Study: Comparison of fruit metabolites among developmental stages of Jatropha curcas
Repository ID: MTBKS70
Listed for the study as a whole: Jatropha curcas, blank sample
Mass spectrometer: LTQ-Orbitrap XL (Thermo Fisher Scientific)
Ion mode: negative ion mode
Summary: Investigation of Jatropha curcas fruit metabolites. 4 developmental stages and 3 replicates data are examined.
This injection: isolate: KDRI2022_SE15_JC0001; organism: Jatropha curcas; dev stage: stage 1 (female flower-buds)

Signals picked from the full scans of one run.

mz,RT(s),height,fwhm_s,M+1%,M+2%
327.093,368,1.7e5,18,-,-
780.276,368,1.5e5,6,-,-
307.043,368,1.4e5,15,-,-
793.237,368,1.4e5,6,-,-
561.214,368,1.4e5,8,-,-
581.193,370,6.0e5,10,14,-
419.140,370,4.0e5,10,-,-
364.125,370,3.7e5,11,-,-
549.178,370,3.2e5,8,-,-
457.119,370,3.1e5,25,-,-
255.072,370,2.7e5,16,-,-
191.056,370,2.4e5,10,-,-
741.230,370,1.9e5,10,-,-
344.102,370,1.8e5,8,-,-
589.102,370,1.5e5,6,-,-
371.119,370,1.5e5,10,-,-
172.949,370,1.5e5,11,-,-
803.266,370,1.4e5,6,-,-
101.025,371,1.0e6,35,-,-
277.023,371,7.9e5,13,-,-
143.035,371,7.5e5,16,-,-
113.025,371,5.9e5,18,-,-
843.262,371,3.4e5,13,36,-
131.035,371,2.8e5,18,-,-
165.043,371,2.1e5,11,-,-
321.963,371,1.7e5,11,-,-
207.060,371,1.6e5,13,-,-
355.088,373,9.2e5,10,10,-
399.025,373,8.2e5,15,14,61
618.225,373,7.7e5,8,24,-
209.067,373,6.3e5,13,-,-
475.130,373,5.5e5,11,16,-
365.085,373,4.1e5,8,-,-
207.015,373,3.6e5,11,-,-
475.141,373,2.9e5,10,-,-
361.099,373,2.8e5,13,-,-
933.315,373,2.5e5,8,27,-
519.178,373,2.4e5,10,-,-
185.022,373,2.1e5,10,-,-
706.240,373,1.9e5,18,-,-
442.156,373,1.5e5,8,-,-
440.141,375,9.4e5,8,13,-
242.052,375,8.4e5,8,-,-
255.036,375,7.4e5,11,9,-
412.146,375,6.4e5,8,-,-
385.121,375,5.1e5,10,-,-
225.065,375,3.2e5,21,-,-
130.051,375,3.0e5,8,-,-
767.254,375,2.9e5,8,-,-
473.151,375,2.5e5,10,-,-
312.130,375,2.4e5,13,-,-
336.105,375,2.0e5,8,-,-
371.105,375,1.9e5,10,-,-
176.044,375,1.6e5,10,-,-
367.052,375,1.6e5,18,-,-
335.038,375,1.5e5,13,-,-
415.132,375,1.5e5,12,-,-
405.151,376,7.8e5,7,-,-
129.019,376,7.3e5,15,-,-
516.193,376,7.1e5,8,21,-
273.024,376,6.4e5,10,-,-
359.119,376,6.0e5,15,14,-
677.200,376,5.9e5,10,24,-
551.182,376,3.8e5,13,28,-
665.222,376,3.6e5,8,-,-
300.049,376,3.6e5,10,-,-
368.120,376,3.5e5,8,-,-
479.161,376,2.9e5,8,-,-
309.080,376,2.7e5,10,-,-
649.205,376,2.3e5,10,-,-
589.162,376,2.0e5,15,21,-
241.056,376,2.0e5,10,-,-
352.099,376,2.0e5,8,-,-
831.283,376,1.5e5,10,-,-
476.103,376,1.4e5,8,-,-
341.095,378,1.1e6,8,-,-
197.067,378,6.5e5,13,-,-
449.078,378,4.2e5,8,-,-
273.014,378,3.6e5,10,-,-
524.156,378,3.2e5,12,20,-
161.009,378,2.9e5,13,-,-
399.100,378,2.6e5,7,-,-
151.061,378,2.5e5,10,-,-
461.114,378,2.5e5,10,-,-
425.080,378,2.3e5,10,-,-
225.057,378,2.3e5,15,-,-
292.067,378,2.1e5,10,-,-
175.050,378,2.1e5,5,-,-
205.035,378,2.1e5,12,-,-
211.024,378,1.9e5,10,-,-
125.024,378,1.9e5,10,-,-
596.151,378,1.8e5,10,-,-
349.090,378,1.8e5,10,-,-
447.098,378,1.8e5,10,-,-
383.105,378,1.7e5,7,-,-
389.057,378,1.6e5,8,-,-
449.069,378,1.5e5,7,-,-
635.189,380,6.0e5,7,23,-
1189.300,380,2.7e5,7,46,-
487.152,380,2.6e5,8,-,-
